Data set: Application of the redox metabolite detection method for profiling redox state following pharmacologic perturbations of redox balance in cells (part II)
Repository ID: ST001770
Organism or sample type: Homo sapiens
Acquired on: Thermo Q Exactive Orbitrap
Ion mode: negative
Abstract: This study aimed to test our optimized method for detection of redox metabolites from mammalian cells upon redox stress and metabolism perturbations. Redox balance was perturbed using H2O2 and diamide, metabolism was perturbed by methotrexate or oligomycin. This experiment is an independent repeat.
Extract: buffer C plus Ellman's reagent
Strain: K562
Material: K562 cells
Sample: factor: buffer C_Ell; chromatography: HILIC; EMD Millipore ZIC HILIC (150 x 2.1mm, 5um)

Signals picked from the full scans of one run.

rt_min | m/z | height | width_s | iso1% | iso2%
19.02 | 80.012 | 1.0e6 | 30 | - | -
19.02 | 190.944 | 1.0e6 | 26 | - | -
19.02 | 368.384 | 9.9e5 | 17 | - | -
19.02 | 246.942 | 8.7e5 | 18 | - | -
19.02 | 507.836 | 6.8e5 | 17 | - | -
19.02 | 270.942 | 6.0e5 | 22 | - | -
19.02 | 508.836 | 5.9e5 | 12 | - | -
19.02 | 758.759 | 4.9e5 | 15 | - | -
19.02 | 277.925 | 4.2e5 | 20 | - | -
19.02 | 547.828 | 4.2e5 | 17 | - | -
19.02 | 228.920 | 4.0e5 | 11 | - | -
19.02 | 438.865 | 2.6e5 | 6 | - | -
19.02 | 100.002 | 2.4e5 | 15 | - | -
19.02 | 560.317 | 2.0e5 | 19 | - | -
19.02 | 389.878 | 1.9e5 | 10 | - | -
19.02 | 386.881 | 1.8e5 | 6 | - | -
19.02 | 237.932 | 1.4e5 | 12 | - | -
19.02 | 458.826 | 1.4e5 | 9 | - | -
19.02 | 250.145 | 1.4e5 | 7 | - | -
19.04 | 416.900 | 3.1e5 | 18 | - | -
19.04 | 400.847 | 7.2e4 | 13 | - | -
19.04 | 440.892 | 5.6e4 | 15 | - | -
19.06 | 228.944 | 4.1e5 | 9 | - | -
19.06 | 295.405 | 4.0e5 | 18 | - | -
19.06 | 983.677 | 2.7e5 | 19 | - | -
19.06 | 294.921 | 2.5e5 | 17 | - | -
19.06 | 256.927 | 2.5e5 | 9 | - | -
19.06 | 124.002 | 2.3e5 | 15 | - | -
19.06 | 334.917 | 1.6e5 | 15 | - | -
19.06 | 505.835 | 1.3e5 | 9 | - | -
19.06 | 344.877 | 1.2e5 | 13 | - | -
19.06 | 376.866 | 9.5e4 | 9 | - | -
19.06 | 304.902 | 7.6e4 | 9 | - | -
19.09 | 334.875 | 2.1e5 | 6 | - | -
19.09 | 190.955 | 1.9e5 | 11 | - | -
19.09 | 802.740 | 1.8e5 | 11 | - | -
19.09 | 99.009 | 1.7e5 | 17 | - | -
19.09 | 333.899 | 1.3e5 | 9 | - | -
19.09 | 332.901 | 1.2e5 | 6 | - | -
19.09 | 436.844 | 9.3e4 | 9 | - | -
19.09 | 228.915 | 9.0e4 | 15 | - | -
19.09 | 257.922 | 7.0e4 | 13 | - | -
19.09 | 293.919 | 6.3e4 | 6 | - | -
19.09 | 363.887 | 5.9e4 | 11 | - | -
19.13 | 222.915 | 2.1e5 | 12 | - | -
19.13 | 224.916 | 1.2e5 | 17 | - | -
19.13 | 262.907 | 1.2e5 | 17 | - | -
19.13 | 164.978 | 1.1e5 | 13 | - | -
19.13 | 356.904 | 1.0e5 | 9 | - | -
19.13 | 264.908 | 7.6e4 | 12 | - | -
19.13 | 485.854 | 7.5e4 | 9 | - | -
19.13 | 220.147 | 6.2e4 | 4 | - | -
19.16 | 168.962 | 1.4e5 | 9 | - | -
19.16 | 468.856 | 9.3e4 | 6 | - | -
19.16 | 256.236 | 6.7e4 | 6 | - | -
19.16 | 394.852 | 6.4e4 | 12 | - | -
19.20 | 111.009 | 1.3e5 | 13 | - | -
19.20 | 171.103 | 1.1e5 | 37 | - | -
19.20 | 328.880 | 9.5e4 | 9 | - | -
19.20 | 732.095 | 9.1e4 | 13 | - | -
19.20 | 346.915 | 6.7e4 | 6 | - | -
19.20 | 291.895 | 5.7e4 | 6 | - | -
19.23 | 200.957 | 3.0e5 | 28 | - | -
19.23 | 683.272 | 7.8e4 | 35 | 59 | -
19.23 | 333.899 | 6.4e4 | 12 | - | -
19.27 | 134.986 | 1.6e5 | 26 | - | -
19.27 | 754.088 | 1.3e5 | 11 | - | -
19.27 | 895.373 | 1.2e5 | 11 | - | -
19.27 | 966.018 | 1.2e5 | 9 | - | -
19.27 | 789.408 | 8.3e4 | 9 | - | -
19.31 | 94.993 | 5.3e5 | 19 | - | -
19.31 | 156.943 | 1.9e5 | 20 | - | -
19.31 | 105.019 | 8.3e4 | 26 | - | -
19.38 | 116.960 | 3.8e5 | 7 | - | -
19.38 | 620.786 | 1.3e5 | 6 | - | -
19.38 | 946.670 | 1.0e5 | 9 | - | -
19.38 | 693.765 | 9.8e4 | 7 | 58 | -
19.38 | 587.799 | 9.0e4 | 6 | 45 | -
19.38 | 673.770 | 7.8e4 | 7 | - | -
19.40 | 408.855 | 2.5e5 | 8 | 10 | -
19.40 | 640.782 | 1.1e5 | 6 | - | -
19.40 | 567.803 | 9.5e4 | 8 | - | -
19.41 | 456.835 | 3.3e5 | 8 | 6 | 10
19.41 | 628.773 | 2.5e5 | 7 | 7 | -
19.41 | 355.873 | 2.3e5 | 8 | - | -
19.41 | 522.806 | 2.2e5 | 7 | - | -
19.41 | 375.870 | 2.0e5 | 5 | - | -
19.41 | 840.705 | 1.7e5 | 7 | - | -
19.41 | 562.800 | 1.6e5 | 7 | 9 | 23
19.41 | 648.769 | 8.1e4 | 5 | - | -
19.41 | 681.757 | 6.3e4 | 4 | - | -
19.43 | 416.843 | 6.2e5 | 7 | 6 | 5
19.43 | 363.860 | 8.9e4 | 5 | - | -
19.45 | 310.878 | 7.1e5 | 9 | 3 | 6
19.45 | 350.871 | 5.7e5 | 8 | 4 | 5
19.45 | 538.780 | 1.5e5 | 6 | - | -
19.45 | 644.747 | 1.4e5 | 5 | - | -
19.45 | 424.829 | 1.1e5 | 6 | - | -
19.45 | 578.774 | 1.1e5 | 7 | - | -
19.45 | 383.857 | 8.1e4 | 4 | - | -
